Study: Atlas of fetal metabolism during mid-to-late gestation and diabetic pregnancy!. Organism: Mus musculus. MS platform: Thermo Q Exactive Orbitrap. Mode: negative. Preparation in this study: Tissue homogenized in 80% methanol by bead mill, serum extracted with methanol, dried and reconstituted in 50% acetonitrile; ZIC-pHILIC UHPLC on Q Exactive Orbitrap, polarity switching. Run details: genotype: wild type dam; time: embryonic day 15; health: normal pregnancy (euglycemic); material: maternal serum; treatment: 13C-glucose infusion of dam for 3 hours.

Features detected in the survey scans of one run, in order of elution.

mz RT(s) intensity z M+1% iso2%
73.021 581 1.5e5 - - -
259.021 581 1.1e5 - - -
245.076 581 1.1e5 - - -
625.089 581 1.1e5 - - -
626.093 581 9.4e4 - - -
175.502 581 8.5e4 - - -
176.998 581 8.2e4 - - -
201.086 584 4.2e5 - - -
222.483 584 4.0e5 1 26 -
116.034 584 3.7e5 - - -
231.061 584 3.1e5 - - -
158.044 584 2.9e5 - - -
86.023 584 2.6e5 - - -
173.055 584 2.5e5 - - -
100.039 584 2.5e5 - - -
347.999 584 2.1e5 - - -
292.027 584 2.1e5 - - -
123.006 584 1.8e5 - - -
123.037 584 1.6e5 - - -
123.078 584 1.6e5 - - -
185.055 584 1.6e5 - - -
182.990 584 1.4e5 - - -
582.798 584 1.3e5 - - -
123.046 584 1.3e5 - - -
247.055 584 1.3e5 - - -
129.065 584 1.3e5 - - -
173.495 584 1.2e5 - - -
217.082 584 1.2e5 - - -
243.506 584 1.1e5 - - -
233.076 584 8.8e4 - - -
115.026 584 8.6e4 - - -
201.050 584 7.5e4 - - -
173.092 587 4.2e5 - - -
182.967 587 3.5e5 - - -
132.029 587 3.4e5 - - -
277.066 587 2.7e5 - - -
145.060 587 2.7e5 - - -
145.044 587 2.2e5 - - -
145.029 587 2.1e5 - - -
203.102 587 2.1e5 - - -
123.056 587 2.1e5 - - -
159.112 587 2.0e5 - - -
157.060 587 1.9e5 - - -
477.073 587 1.9e5 - - -
87.030 587 1.4e5 - - -
141.065 587 1.3e5 - - -
344.003 587 1.2e5 - - -
145.024 587 1.1e5 - - -
636.080 587 9.4e4 - - -
502.168 587 9.4e4 - - -
72.896 587 9.1e4 - - -
86.022 587 9.0e4 - - -
123.540 587 7.9e4 - - -
583.545 587 6.7e4 - - -
239.058 587 6.6e4 - - -
93.016 587 6.2e4 - - -
87.029 587 5.9e4 - - -
184.893 587 4.3e4 - - -
144.989 591 3.8e5 - - -
157.096 591 1.9e5 - - -
123.026 591 1.6e5 - - -
102.018 591 1.5e5 - - -
98.023 591 1.4e5 - - -
123.077 591 1.3e5 - - -
171.076 591 1.2e5 - - -
245.077 591 1.0e5 - - -
249.071 591 8.4e4 - - -
233.153 591 7.7e4 - - -
291.156 594 3.4e5 - - -
215.066 594 2.7e5 - - -
429.966 594 2.7e5 - - -
145.049 594 2.2e5 - - -
145.025 594 2.2e5 - - -
145.012 594 1.9e5 - - -
182.897 594 1.3e5 - - -
123.005 594 1.2e5 - - -
88.038 597 3.5e5 - - -
184.984 597 9.4e4 - - -
480.085 597 6.8e4 - - -
182.955 600 1.4e5 - - -
168.980 600 1.4e5 - - -
182.988 600 1.3e5 - - -
118.997 600 1.3e5 - - -
201.134 600 9.8e4 - - -
91.243 600 8.1e4 - - -
291.220 604 2.5e5 - - -
313.003 604 1.4e5 - - -
501.119 604 1.4e5 - - -
179.054 604 3.7e4 - - -
897.241 607 3.6e5 1 32 13
162.956 607 8.2e4 - - -
794.260 607 7.3e4 - - -
358.954 607 6.2e4 - - -
255.024 607 5.9e4 - - -
995.217 607 4.2e4 - - -
254.872 607 3.9e4 - - -
224.081 607 3.1e4 - - -
347.001 607 3.0e4 - - -
935.192 607 2.7e4 - - -
184.060 607 2.3e4 - - -
131.070 607 1.8e4 - - -
96.958 610 2.4e5 - - -
449.025 610 1.9e5 - - -
257.991 610 1.4e5 1 27 -
175.023 610 1.0e5 - - -
919.224 610 8.9e4 - - -
261.001 610 6.0e4 - - -
473.032 610 4.9e4 - - -
154.086 610 3.0e4 - - -
351.056 613 2.7e5 1 21 15
611.141 613 8.2e4 - - -
329.038 613 6.9e4 - - -
661.094 613 6.5e4 - - -
704.130 613 6.4e4 - - -
335.046 613 6.4e4 - - -
210.971 613 6.2e4 - - -
112.050 613 4.3e4 - - -
195.050 613 2.7e4 - - -
818.026 613 2.7e4 - - -
119.033 613 2.2e4 - - -
308.056 613 1.5e4 - - -
200.002 613 1.4e4 - - -
389.250 616 1.1e5 - - -
467.026 616 8.6e4 - - -
365.118 616 5.3e4 - - -
182.996 616 5.0e4 - - -
97.263 616 4.8e4 - - -
433.012 616 4.6e4 - - -
600.138 616 4.6e4 - - -
186.964 616 3.1e4 - - -
166.974 616 2.5e4 - - -
157.049 616 2.5e4 - - -
96.978 616 2.1e4 - - -
95.003 616 1.8e4 - - -
94.991 616 1.7e4 - - -
96.942 616 1.5e4 - - -
138.969 620 2.2e5 - - -
96.950 620 9.5e4 - - -
216.980 620 7.0e4 - - -
96.946 620 6.0e4 - - -
304.981 620 5.1e4 - - -
306.997 620 4.6e4 - - -
530.979 620 4.2e4 - - -
182.974 620 3.7e4 - - -
96.945 620 3.0e4 - - -
246.960 620 2.6e4 - - -
94.954 620 1.9e4 - - -
185.153 620 1.6e4 - - -
143.011 620 1.4e4 - - -
195.925 623 3.4e5 - - -
174.936 623 3.4e5 - - -
96.933 623 2.1e5 - - -
307.077 623 2.0e5 - - -
98.963 623 1.8e5 - - -
97.958 623 1.6e5 - - -
96.962 623 1.4e5 - - -
176.915 623 1.3e5 - - -
628.946 623 8.8e4 - - -
96.971 623 6.5e4 - - -
96.963 623 5.6e4 - - -
79.955 623 5.6e4 - - -
525.929 623 5.4e4 - - -
413.006 623 5.1e4 - - -
96.965 623 5.0e4 - - -
96.953 623 4.6e4 - - -
252.914 623 4.0e4 - - -
432.965 623 3.8e4 - - -
236.882 623 3.8e4 - - -
198.926 623 3.2e4 - - -
97.963 623 3.2e4 - - -
426.995 623 2.0e4 - - -
112.039 623 1.6e4 - - -
125.023 623 1.5e4 - - -
137.034 623 1.3e4 - - -
163.060 623 1.3e4 - - -
96.948 626 2.8e5 - - -
369.004 626 2.6e5 1 16 -
194.896 626 2.4e5 - - -
96.984 626 1.9e5 - - -
194.917 626 1.9e5 - - -
218.904 626 1.7e5 - - -
194.999 626 1.7e5 - - -
96.934 626 1.5e5 - - -
254.893 626 1.5e5 - - -
182.935 626 1.4e5 - - -
406.013 626 1.3e5 - - -
85.028 626 1.3e5 - - -
183.028 626 1.3e5 - - -
254.903 626 1.2e5 - - -
405.044 626 1.1e5 - - -
606.965 626 7.6e4 - - -
292.894 626 6.7e4 - - -
503.981 626 6.0e4 - - -
198.918 626 4.2e4 - - -
726.915 626 4.2e4 - - -
217.908 626 3.0e4 - - -
367.008 626 2.7e4 - - -
315.875 626 2.2e4 - - -
186.113 626 2.1e4 - - -
197.921 626 1.9e4 - - -
